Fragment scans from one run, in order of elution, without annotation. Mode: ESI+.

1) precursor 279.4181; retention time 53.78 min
{"peaks": [[149.118, 90], [191.113, 5], [195.117, 3], [197.251, 2], [201.074, 28], [204.948, 6], [205.199, 12], [219.137, 100], [220.179, 2], [223.105, 3], [236.992, 2], [243.054, 2], [261.273, 3], [276.242, 4]]}

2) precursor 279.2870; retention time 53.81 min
{"peaks": [[149.134, 85], [169.116, 1], [201.101, 13], [205.141, 37], [219.119, 100], [223.128, 9], [233.153, 3], [235.242, 1], [243.086, 3], [261.194, 7]]}

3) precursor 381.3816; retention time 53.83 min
{"peaks": [[169.134, 10], [179.171, 17], [181.142, 22], [197.122, 24], [199.117, 11], [201.175, 15], [215.149, 42], [225.159, 32], [243.184, 100], [247.247, 10], [261.175, 59], [275.204, 20], [279.281, 9], [293.199, 12]]}

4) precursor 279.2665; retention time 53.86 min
{"peaks": [[149.125, 100], [165.117, 3], [201.128, 28], [205.055, 34], [205.197, 2], [215.117, 2], [219.096, 88], [223.117, 3], [243.175, 6], [261.209, 6]]}

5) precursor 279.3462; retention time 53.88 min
{"peaks": [[149.100, 84], [165.148, 5], [167.086, 2], [187.242, 2], [201.070, 11], [205.145, 40], [215.159, 4], [219.132, 100], [221.211, 2], [223.054, 1], [233.242, 1], [241.211, 2], [261.312, 2]]}

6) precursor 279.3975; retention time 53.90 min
{"peaks": [[125.148, 2], [145.054, 2], [149.118, 73], [191.023, 3], [200.774, 4], [201.150, 18], [205.106, 46], [219.143, 100], [220.086, 2]]}

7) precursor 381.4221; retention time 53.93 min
{"peaks": [[169.154, 15], [173.189, 18], [181.181, 38], [187.180, 23], [197.223, 66], [199.172, 15], [215.124, 69], [225.098, 38], [243.172, 100], [247.259, 16], [261.159, 87], [275.164, 41], [279.166, 19], [293.247, 22]]}

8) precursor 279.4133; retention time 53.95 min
{"peaks": [[149.143, 94], [191.240, 8], [201.123, 9], [205.142, 55], [206.211, 3], [215.148, 4], [217.211, 3], [219.138, 100], [223.226, 3], [233.273, 1], [243.231, 4], [261.249, 4]]}

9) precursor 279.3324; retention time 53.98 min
{"peaks": [[149.144, 65], [167.117, 2], [201.108, 11], [205.131, 29], [206.152, 3], [219.111, 100], [237.086, 2], [238.149, 1], [243.117, 2], [256.960, 2], [261.273, 2]]}

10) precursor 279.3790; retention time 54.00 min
{"peaks": [[149.091, 100], [167.210, 4], [171.148, 2], [191.071, 12], [201.091, 19], [204.207, 3], [204.816, 10], [205.144, 46], [215.169, 8], [219.136, 99], [221.142, 5], [223.242, 3], [243.149, 5], [261.142, 9]]}

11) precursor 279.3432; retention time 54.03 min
{"peaks": [[105.115, 3], [149.136, 94], [187.211, 2], [201.099, 24], [205.107, 22], [215.128, 7], [217.180, 3], [219.125, 100], [223.117, 9], [234.179, 4], [261.303, 1]]}

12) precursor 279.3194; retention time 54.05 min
{"peaks": [[149.157, 94], [173.183, 10], [191.179, 2], [197.211, 3], [201.037, 18], [203.090, 4], [205.157, 51], [219.102, 100], [223.174, 20], [224.148, 7], [233.122, 6], [237.055, 3], [237.898, 4], [242.210, 3]]}

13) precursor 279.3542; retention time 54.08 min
{"peaks": [[149.123, 69], [160.992, 3], [165.117, 2], [173.109, 3], [191.151, 1], [199.180, 1], [201.192, 16], [205.168, 19], [215.219, 4], [219.152, 100], [233.179, 2], [261.177, 3]]}

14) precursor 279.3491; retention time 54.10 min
{"peaks": [[149.140, 47], [150.117, 1], [159.086, 3], [201.085, 16], [205.126, 40], [215.117, 1], [219.144, 100], [223.282, 2], [243.054, 5], [250.992, 2], [274.992, 2]]}

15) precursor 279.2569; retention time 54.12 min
{"peaks": [[125.117, 2], [146.179, 2], [149.123, 63], [154.055, 3], [167.180, 7], [173.210, 2], [191.079, 9], [201.106, 20], [201.255, 2], [205.095, 30], [219.104, 100], [260.148, 3], [261.117, 2]]}

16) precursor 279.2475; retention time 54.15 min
{"peaks": [[149.132, 100], [201.155, 7], [204.056, 3], [205.095, 29], [219.133, 65], [223.086, 5], [233.210, 3], [243.180, 3], [257.180, 3]]}

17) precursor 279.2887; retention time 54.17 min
{"peaks": [[149.110, 59], [155.148, 3], [167.180, 6], [191.148, 4], [201.111, 8], [205.049, 41], [205.217, 13], [219.107, 100], [223.178, 2], [243.210, 3], [261.148, 3]]}

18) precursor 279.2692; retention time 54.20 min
{"peaks": [[149.137, 100], [163.054, 2], [165.148, 1], [190.836, 4], [195.180, 2], [201.115, 15], [205.094, 28], [219.102, 73], [243.134, 4], [260.229, 2], [261.203, 5], [275.836, 4]]}

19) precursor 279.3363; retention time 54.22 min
{"peaks": [[149.109, 65], [191.059, 3], [201.073, 22], [205.061, 20], [215.274, 3], [217.086, 2], [219.137, 100], [243.211, 1], [261.228, 4]]}

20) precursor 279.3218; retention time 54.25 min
{"peaks": [[149.103, 69], [181.179, 2], [195.148, 3], [201.154, 13], [204.242, 2], [205.116, 37], [219.109, 100], [220.148, 4], [223.179, 10], [243.228, 4], [250.273, 5], [255.929, 3], [256.992, 8], [261.168, 11]]}

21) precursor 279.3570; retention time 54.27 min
{"peaks": [[135.148, 3], [149.148, 53], [167.042, 4], [187.148, 3], [190.994, 6], [201.057, 8], [205.160, 38], [219.118, 100], [220.023, 4], [222.211, 9], [233.117, 2], [237.180, 3], [243.184, 5], [261.179, 3]]}

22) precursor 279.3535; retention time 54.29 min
{"peaks": [[149.120, 100], [159.117, 4], [167.191, 3], [179.211, 3], [191.157, 5], [201.158, 23], [205.128, 62], [219.157, 98], [220.117, 5], [223.149, 5], [233.149, 5], [237.992, 4], [261.171, 7], [263.085, 3]]}

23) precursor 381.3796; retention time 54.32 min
{"peaks": [[163.120, 11], [169.208, 17], [173.209, 21], [179.180, 11], [181.162, 41], [187.216, 15], [197.172, 37], [201.076, 15], [215.200, 100], [225.195, 44], [243.161, 96], [261.206, 80], [275.208, 25], [293.206, 26]]}

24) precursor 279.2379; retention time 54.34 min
{"peaks": [[149.134, 95], [171.148, 3], [187.140, 5], [191.201, 1], [201.142, 14], [205.151, 26], [215.273, 4], [219.144, 100], [261.151, 1]]}

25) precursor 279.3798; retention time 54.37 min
{"peaks": [[123.117, 3], [149.123, 66], [173.074, 4], [174.148, 5], [191.117, 3], [201.132, 21], [205.173, 23], [215.148, 2], [219.136, 100], [222.242, 3], [229.179, 3], [237.929, 7], [241.304, 1], [261.117, 4]]}

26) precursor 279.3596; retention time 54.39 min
{"peaks": [[149.116, 82], [169.179, 2], [187.164, 2], [191.088, 1], [201.071, 22], [205.137, 48], [205.997, 5], [207.180, 2], [209.204, 2], [215.122, 11], [219.125, 100], [236.180, 3], [243.086, 4], [261.169, 3]]}

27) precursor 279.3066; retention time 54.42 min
{"peaks": [[149.131, 92], [165.179, 2], [173.116, 2], [175.148, 2], [191.100, 2], [201.089, 16], [204.022, 1], [205.132, 38], [215.178, 6], [217.242, 3], [219.148, 100], [223.089, 2], [233.220, 4], [261.187, 3]]}

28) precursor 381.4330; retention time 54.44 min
{"peaks": [[169.162, 17], [173.184, 10], [179.193, 14], [181.206, 38], [187.183, 10], [197.172, 34], [199.220, 25], [201.184, 15], [215.178, 84], [225.116, 23], [243.125, 100], [261.168, 91], [275.212, 44], [293.178, 26]]}

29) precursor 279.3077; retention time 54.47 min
{"peaks": [[121.085, 1], [149.090, 67], [187.086, 1], [191.102, 1], [200.211, 3], [201.111, 18], [205.120, 34], [207.148, 3], [219.150, 100], [221.179, 1], [223.210, 2], [233.134, 2]]}

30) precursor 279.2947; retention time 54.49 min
{"peaks": [[149.121, 100], [187.180, 2], [191.180, 2], [201.123, 12], [204.778, 3], [205.143, 65], [208.211, 2], [219.100, 85], [223.179, 2], [238.024, 2], [243.148, 3], [261.279, 7]]}

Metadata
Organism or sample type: Chlosyne lacinia
Sample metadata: method: positive mode, ion trap; material: larvae; extract: methanol:water 7:3
Title: C.lacinia e T. diversifolia
Keywords: LC-MS, Chlosyne lacinia, Tithonia diversifolia
Repository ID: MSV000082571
